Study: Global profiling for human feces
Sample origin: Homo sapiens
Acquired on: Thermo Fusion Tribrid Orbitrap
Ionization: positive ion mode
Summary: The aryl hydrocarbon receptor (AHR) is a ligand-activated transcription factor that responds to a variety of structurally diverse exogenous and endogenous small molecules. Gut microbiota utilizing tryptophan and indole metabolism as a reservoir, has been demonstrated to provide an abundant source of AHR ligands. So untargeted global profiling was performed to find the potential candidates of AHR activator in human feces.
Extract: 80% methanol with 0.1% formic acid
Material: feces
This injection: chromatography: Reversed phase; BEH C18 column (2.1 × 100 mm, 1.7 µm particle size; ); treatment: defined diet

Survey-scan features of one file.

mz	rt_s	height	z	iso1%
277.155	381	9.2e5	1	15
289.118	381	2.2e5	-	-
201.112	381	1.7e5	-	-
265.191	381	1.3e5	-	-
237.123	381	1.2e5	-	-
258.134	382	1.3e5	-	-
139.112	382	1.1e5	-	-
159.117	384	7.2e5	1	11
119.086	384	7.0e5	1	7
203.143	384	6.1e5	1	15
249.149	384	3.6e5	-	-
267.159	384	2.7e5	-	-
221.154	384	2.7e5	-	-
166.050	384	2.0e5	-	-
315.086	384	1.4e5	-	-
175.148	384	1.2e5	-	-
288.181	384	1.2e5	-	-
205.159	384	1.0e5	-	-
129.091	384	8.6e4	-	-
335.160	384	7.8e4	-	-
450.224	384	7.1e4	-	-
270.170	385	2.5e5	-	-
183.065	385	1.9e5	-	-
461.301	385	9.3e4	-	-
253.180	385	9.1e4	-	-
178.281	385	8.2e4	-	-
257.081	385	7.9e4	-	-
283.154	385	7.2e4	-	-
197.117	386	8.1e5	1	11
301.118	386	1.0e5	-	-
90.009	386	8.1e4	-	-
293.186	387	3.1e5	-	-
230.139	387	1.4e5	-	-
608.386	388	8.5e5	1	30
296.183	388	5.7e5	-	-
145.065	388	1.0e5	-	-
331.163	389	2.2e5	-	-
316.212	389	1.2e5	-	-
291.170	390	7.7e5	-	-
355.214	390	7.5e5	2	40
